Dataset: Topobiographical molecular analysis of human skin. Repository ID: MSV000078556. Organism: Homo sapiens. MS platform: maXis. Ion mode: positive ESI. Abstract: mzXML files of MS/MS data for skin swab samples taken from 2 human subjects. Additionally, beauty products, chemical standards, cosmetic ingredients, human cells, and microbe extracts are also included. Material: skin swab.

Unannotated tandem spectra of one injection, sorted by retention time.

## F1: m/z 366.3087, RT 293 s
Peak m/z | 109.1061 | 110.0708 | 130.0469 | 138.0671 | 139.0577 | 156.0752 | 157.0780 | 161.0891 | 236.0585 | 249.2078 | 271.1038 | 348.2675 | 349.2193 | 349.2609
Abund | 11 | 48 | 12 | 20 | 10 | 100 | 15 | 15 | 11 | 12 | 11 | 11 | 12 | 12

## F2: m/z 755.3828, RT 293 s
Peak m/z | 118.0746 | 133.0856 | 151.1154 | 163.1101 | 177.1092 | 197.1180 | 199.1275 | 234.1470 | 337.1079 | 495.3704 | 549.3204 | 640.6459 | 752.4379 | 753.4212
Abund | 49 | 33 | 37 | 59 | 100 | 33 | 32 | 33 | 37 | 35 | 41 | 37 | 33 | 45

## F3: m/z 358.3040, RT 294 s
Peak m/z | 105.0335 | 113.0694 | 159.0754 | 160.0787 | 163.0753 | 164.0769 | 183.1743 | 184.1782 | 297.2545 | 303.2374 | 323.2388 | 341.2411 | 342.2478 | 356.2794
Abund | 23 | 10 | 54 | 7 | 100 | 11 | 10 | 7 | 7 | 7 | 8 | 46 | 11 | 11

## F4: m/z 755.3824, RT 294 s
Peak m/z | 109.0895 | 117.0914 | 166.0887 | 187.0578 | 189.0892 | 196.1220 | 282.1553 | 327.2297 | 397.1884 | 515.2184 | 524.9858 | 589.6845 | 615.2981 | 752.3922
Abund | 63 | 85 | 66 | 66 | 66 | 63 | 63 | 68 | 63 | 100 | 68 | 63 | 73 | 100

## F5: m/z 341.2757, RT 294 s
Peak m/z | 93.0737 | 105.0343 | 105.0693 | 129.0680 | 130.0485 | 153.0829 | 154.1277 | 163.0757 | 164.0818 | 195.0299 | 240.2352 | 277.2207 | 291.2247 | 339.1117
Abund | 8 | 25 | 14 | 9 | 13 | 8 | 8 | 100 | 13 | 8 | 14 | 8 | 9 | 11

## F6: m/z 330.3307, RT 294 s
Peak m/z | 101.0710 | 105.0333 | 129.0611 | 130.0505 | 147.0786 | 149.0592 | 150.0614 | 157.0877 | 183.1710 | 234.0253 | 294.2765 | 297.2032 | 311.2320 | 312.2856
Abund | 8 | 18 | 11 | 40 | 12 | 100 | 7 | 12 | 11 | 8 | 23 | 11 | 12 | 10

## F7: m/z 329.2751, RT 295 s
Peak m/z | 105.0317 | 129.0649 | 130.0499 | 131.0507 | 147.0759 | 148.0757 | 149.0594 | 155.1071 | 183.1734 | 200.2013 | 201.2026 | 277.2119 | 312.2116 | 327.1882
Abund | 12 | 41 | 95 | 11 | 68 | 14 | 100 | 14 | 32 | 16 | 10 | 13 | 9 | 19

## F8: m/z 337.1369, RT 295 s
Peak m/z | 105.0652 | 117.0742 | 141.0883 | 164.0782 | 195.0494 | 231.0569 | 265.0325 | 279.1408 | 285.1457 | 299.2119 | 303.1456 | 333.0062 | 335.1833 | 335.2185
Abund | 21 | 21 | 21 | 21 | 23 | 25 | 21 | 24 | 21 | 23 | 29 | 21 | 25 | 100

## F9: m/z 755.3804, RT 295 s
Peak m/z | 105.0734 | 135.0795 | 167.0835 | 199.1275 | 262.1369 | 284.1326 | 395.1834 | 411.7353 | 415.1394 | 433.2410 | 557.2291 | 576.2618 | 634.3557 | 695.2944
Abund | 63 | 71 | 82 | 71 | 79 | 74 | 100 | 89 | 68 | 66 | 66 | 68 | 71 | 82

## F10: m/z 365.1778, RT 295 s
Peak m/z | 95.0891 | 161.0614 | 163.0661 | 164.0807 | 186.0963 | 247.0874 | 331.1800 | 332.1758 | 336.9401 | 348.2552 | 349.2545 | 363.0484 | 363.1869 | 363.2165
Abund | 44 | 54 | 44 | 43 | 52 | 59 | 50 | 46 | 50 | 100 | 87 | 52 | 50 | 57

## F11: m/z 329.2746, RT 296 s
Peak m/z | 102.0545 | 105.0331 | 115.0436 | 129.0662 | 130.0492 | 147.0771 | 149.0588 | 151.1089 | 169.1174 | 183.1716 | 200.2004 | 294.2874 | 312.2210 | 327.2000
Abund | 6 | 12 | 6 | 40 | 63 | 28 | 100 | 7 | 7 | 7 | 6 | 6 | 8 | 9

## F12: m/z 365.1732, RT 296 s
Peak m/z | 123.0344 | 129.0657 | 139.1093 | 147.1102 | 178.1674 | 195.0855 | 244.0836 | 287.2008 | 304.2231 | 305.2401 | 327.1578 | 348.2536 | 363.1838 | 363.2568
Abund | 31 | 27 | 26 | 27 | 26 | 33 | 31 | 27 | 33 | 26 | 28 | 100 | 27 | 34

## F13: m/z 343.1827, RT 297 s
Peak m/z | 105.0325 | 107.0576 | 120.0903 | 139.0812 | 149.0563 | 163.0753 | 164.0787 | 165.0909 | 185.1211 | 195.1299 | 240.2302 | 256.0847 | 305.1950 | 307.1921
Abund | 50 | 7 | 8 | 8 | 8 | 100 | 27 | 8 | 8 | 7 | 10 | 8 | 8 | 12

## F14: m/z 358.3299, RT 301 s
Peak m/z | 105.0332 | 140.9257 | 163.0748 | 163.1118 | 164.0816 | 195.0911 | 198.0936 | 203.1430 | 204.0708 | 244.0899 | 249.1514 | 277.2175 | 295.2288 | 299.2189
Abund | 48 | 12 | 100 | 13 | 23 | 13 | 12 | 12 | 13 | 13 | 13 | 14 | 14 | 43

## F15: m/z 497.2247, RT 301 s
Peak m/z | 97.0633 | 106.0663 | 111.0797 | 135.1189 | 139.0719 | 144.1135 | 165.1216 | 241.1662 | 261.1083 | 293.1757 | 326.9853 | 357.1512 | 442.3373 | 479.2364
Abund | 26 | 26 | 49 | 25 | 27 | 27 | 32 | 27 | 100 | 27 | 27 | 25 | 27 | 26

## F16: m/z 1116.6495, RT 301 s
Peak m/z | 145.0986 | 155.0693 | 159.0816 | 189.1248 | 209.1321 | 222.0492 | 238.1712 | 263.1811 | 310.9569 | 362.1625 | 417.2204 | 467.2744 | 846.7836 | 972.8579
Abund | 57 | 100 | 49 | 49 | 55 | 49 | 53 | 53 | 57 | 51 | 63 | 57 | 51 | 55

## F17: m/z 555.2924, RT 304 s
Peak m/z | 95.0484 | 117.0694 | 124.0777 | 131.0818 | 145.1004 | 163.1094 | 173.1337 | 177.1140 | 217.1553 | 233.0744 | 261.1080 | 467.1437 | 549.2231 | 553.3431
Abund | 53 | 65 | 59 | 100 | 78 | 80 | 53 | 61 | 53 | 69 | 63 | 55 | 55 | 59

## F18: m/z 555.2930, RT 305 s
Peak m/z | 117.0715 | 131.0874 | 133.0835 | 149.0847 | 207.1369 | 209.1465 | 251.1925 | 313.2050 | 337.1058 | 360.1486 | 495.2203 | 519.3382 | 535.6594 | 553.2317
Abund | 100 | 41 | 56 | 50 | 50 | 53 | 48 | 42 | 73 | 55 | 72 | 52 | 42 | 88

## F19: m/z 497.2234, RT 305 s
Peak m/z | 99.0816 | 108.0950 | 157.1216 | 201.0401 | 203.1006 | 209.1149 | 261.1077 | 277.0686 | 277.2091 | 295.1195 | 295.1868 | 307.1713 | 307.6699 | 369.1852
Abund | 54 | 31 | 28 | 35 | 28 | 36 | 100 | 65 | 30 | 37 | 39 | 28 | 30 | 31

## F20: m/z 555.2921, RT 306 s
Peak m/z | 107.0905 | 131.0873 | 145.1042 | 199.1308 | 242.1460 | 261.1110 | 270.8943 | 321.1046 | 337.1036 | 435.2085 | 495.2281 | 503.3421 | 519.3203 | 521.3411
Abund | 37 | 76 | 42 | 39 | 42 | 42 | 45 | 44 | 100 | 41 | 56 | 52 | 44 | 79

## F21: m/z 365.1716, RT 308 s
Peak m/z | 123.0410 | 147.0185 | 181.1229 | 189.1247 | 207.1441 | 211.0963 | 231.0871 | 243.1091 | 249.1150 | 273.1603 | 286.1235 | 308.1616 | 319.1976 | 363.1691
Abund | 41 | 43 | 45 | 45 | 41 | 82 | 45 | 59 | 45 | 41 | 43 | 48 | 46 | 100

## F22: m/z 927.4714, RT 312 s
Peak m/z | 127.0856 | 193.1050 | 201.1247 | 255.1376 | 300.9342 | 401.3524 | 508.2338 | 511.3415 | 567.2595 | 593.2972 | 627.2728 | 678.9846 | 923.0125 | 924.0225
Abund | 24 | 22 | 33 | 22 | 22 | 26 | 22 | 46 | 23 | 22 | 29 | 22 | 100 | 46

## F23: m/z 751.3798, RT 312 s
Peak m/z | 105.0368 | 120.0686 | 127.0700 | 209.1581 | 243.1497 | 276.1592 | 335.2198 | 361.2173 | 404.9214 | 437.1935 | 438.2003 | 531.3378 | 601.2421 | 749.4686
Abund | 15 | 10 | 10 | 10 | 9 | 11 | 11 | 10 | 10 | 100 | 43 | 13 | 10 | 11

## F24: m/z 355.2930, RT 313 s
Peak m/z | 109.1006 | 125.0976 | 129.0663 | 130.0497 | 135.1159 | 147.0770 | 159.0737 | 191.1780 | 209.1885 | 210.1899 | 226.2156 | 313.2780 | 338.2350 | 353.2037
Abund | 11 | 9 | 66 | 70 | 9 | 100 | 10 | 21 | 25 | 15 | 23 | 10 | 12 | 10

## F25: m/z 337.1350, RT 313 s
Peak m/z | 105.0326 | 106.0335 | 137.0929 | 167.1128 | 175.1206 | 186.1153 | 193.1187 | 197.0762 | 205.1202 | 276.2119 | 291.1994 | 299.1190 | 305.1727 | 335.2185
Abund | 6 | 6 | 6 | 6 | 6 | 6 | 6 | 6 | 6 | 6 | 7 | 6 | 7 | 100

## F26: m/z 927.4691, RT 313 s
Peak m/z | 173.0611 | 207.1127 | 231.1416 | 245.1297 | 248.1407 | 377.2515 | 507.2225 | 598.1110 | 627.2712 | 687.2865 | 923.0118 | 923.4270 | 924.0198 | 925.0052
Abund | 31 | 60 | 39 | 39 | 34 | 31 | 37 | 28 | 29 | 33 | 100 | 37 | 78 | 50

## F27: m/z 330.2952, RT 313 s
Peak m/z | 92.9184 | 97.0731 | 105.0325 | 105.0718 | 139.1130 | 149.0599 | 150.0623 | 155.1068 | 195.1359 | 196.1389 | 277.2196 | 279.2287 | 295.2231 | 312.2028
Abund | 6 | 5 | 16 | 5 | 7 | 100 | 9 | 9 | 7 | 6 | 13 | 8 | 16 | 6

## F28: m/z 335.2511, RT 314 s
Peak m/z | 149.0608 | 150.0598 | 151.0981 | 153.0953 | 191.7700 | 218.1203 | 227.1028 | 255.1534 | 265.1881 | 280.2416 | 287.1842 | 321.1618 | 333.2002 | 333.2387
Abund | 100 | 37 | 22 | 21 | 22 | 21 | 21 | 22 | 23 | 26 | 24 | 23 | 42 | 22

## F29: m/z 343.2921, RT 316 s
Peak m/z | 104.8718 | 105.0334 | 106.0423 | 130.0507 | 137.1002 | 147.0754 | 149.0618 | 150.1256 | 155.1080 | 163.0758 | 164.0803 | 214.2170 | 283.1483 | 303.1562
Abund | 9 | 46 | 8 | 16 | 9 | 13 | 8 | 8 | 8 | 100 | 21 | 10 | 10 | 9

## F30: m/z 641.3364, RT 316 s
Peak m/z | 105.0708 | 119.0858 | 129.0709 | 155.1019 | 165.0935 | 199.1470 | 201.1557 | 221.1215 | 234.0741 | 243.1540 | 309.1608 | 329.1641 | 581.2637 | 639.2712
Abund | 100 | 89 | 100 | 58 | 56 | 60 | 58 | 53 | 51 | 51 | 53 | 60 | 58 | 73
